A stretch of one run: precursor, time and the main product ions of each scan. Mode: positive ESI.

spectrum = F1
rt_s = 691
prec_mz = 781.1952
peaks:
158.9638; 20 | 226.9508; 30 | 245.1148; 9 | 362.9298; 11 | 430.9092; 16 |
461.2212; 9 | 498.4472; 10 | 578.8168; 9 | 779.5143; 10 | 781.1872; 100
//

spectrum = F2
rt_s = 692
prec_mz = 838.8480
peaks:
158.9608; 34 | 226.9503; 100 | 227.9572; 22 | 362.9249; 19 | 430.9138; 26 |
498.8988; 14 | 566.8854; 41 | 567.8950; 14 | 702.8550; 24 | 770.8416; 17
//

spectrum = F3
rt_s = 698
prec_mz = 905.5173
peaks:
226.9489; 100 | 362.9216; 20 | 430.9105; 37 | 498.8989; 28 | 566.8827; 36 |
619.2839; 28 | 634.8753; 45 | 702.8645; 38 | 770.8401; 19 | 905.5049; 30
//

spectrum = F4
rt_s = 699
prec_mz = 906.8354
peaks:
226.9512; 100 | 362.9291; 31 | 430.9130; 29 | 498.8958; 19 | 559.2650; 13 |
566.8884; 22 | 619.2908; 13 | 634.8752; 42 | 702.8660; 34 | 770.8529; 40
//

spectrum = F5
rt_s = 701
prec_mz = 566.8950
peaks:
158.9641; 26 | 226.9508; 100 | 227.9584; 13 | 294.9413; 14 | 338.9277; 12 |
362.9231; 66 | 430.9119; 41 | 450.8730; 12 | 460.3553; 12 | 522.5919; 16
//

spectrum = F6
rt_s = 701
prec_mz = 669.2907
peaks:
226.9503; 29 | 362.9278; 15 | 430.9149; 14 | 495.1884; 17 | 595.2427; 58 |
596.2535; 16 | 597.2465; 14 | 598.2585; 11 | 633.2990; 11 | 669.2832; 100
//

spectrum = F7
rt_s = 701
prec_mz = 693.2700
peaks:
226.9512; 10 | 294.9426; 15 | 430.9097; 13 | 477.1954; 11 | 633.3098; 18 |
690.7759; 17 | 691.2660; 100 | 691.3406; 14 | 691.4561; 12 | 693.2667; 46
//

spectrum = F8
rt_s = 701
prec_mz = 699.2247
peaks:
158.9626; 20 | 226.9514; 74 | 362.9237; 19 | 430.9154; 100 | 498.9024; 16 |
499.1911; 10 | 566.8873; 22 | 634.8730; 18 | 639.1777; 13 | 699.2183; 13
//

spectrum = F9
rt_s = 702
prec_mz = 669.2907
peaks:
158.9647; 7 | 226.9512; 34 | 362.9275; 21 | 430.9134; 24 | 559.2703; 7 |
561.2892; 6 | 595.2490; 22 | 597.2473; 8 | 634.3122; 7 | 669.2835; 100
//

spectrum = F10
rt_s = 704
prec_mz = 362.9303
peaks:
90.9750; 6 | 158.9638; 77 | 226.9511; 100 | 235.1295; 4
//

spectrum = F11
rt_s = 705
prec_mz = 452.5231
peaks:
180.0994; 7 | 182.8988; 8 | 203.9961; 6 | 228.2706; 7 | 243.9416; 6 |
261.0213; 7 | 284.3367; 6 | 318.8708; 6 | 384.2803; 6 | 452.5172; 100
//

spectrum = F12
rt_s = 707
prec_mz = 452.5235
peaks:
158.9656; 68 | 226.9485; 100 | 228.2740; 69 | 259.0175; 81 | 297.3292; 64 |
318.0078; 61 | 363.9291; 74 | 381.2975; 56 | 392.2691; 63 | 405.3014; 64
//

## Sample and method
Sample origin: Cyanobacteria
Instrument: maXis
Preparation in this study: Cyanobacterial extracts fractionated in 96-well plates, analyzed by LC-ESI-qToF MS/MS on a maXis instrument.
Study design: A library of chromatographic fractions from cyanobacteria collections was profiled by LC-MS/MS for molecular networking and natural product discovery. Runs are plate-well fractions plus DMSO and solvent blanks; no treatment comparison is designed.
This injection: method: LC-ESI-qToF MS/MS, maXis
Study: Cyanobacteria
Repository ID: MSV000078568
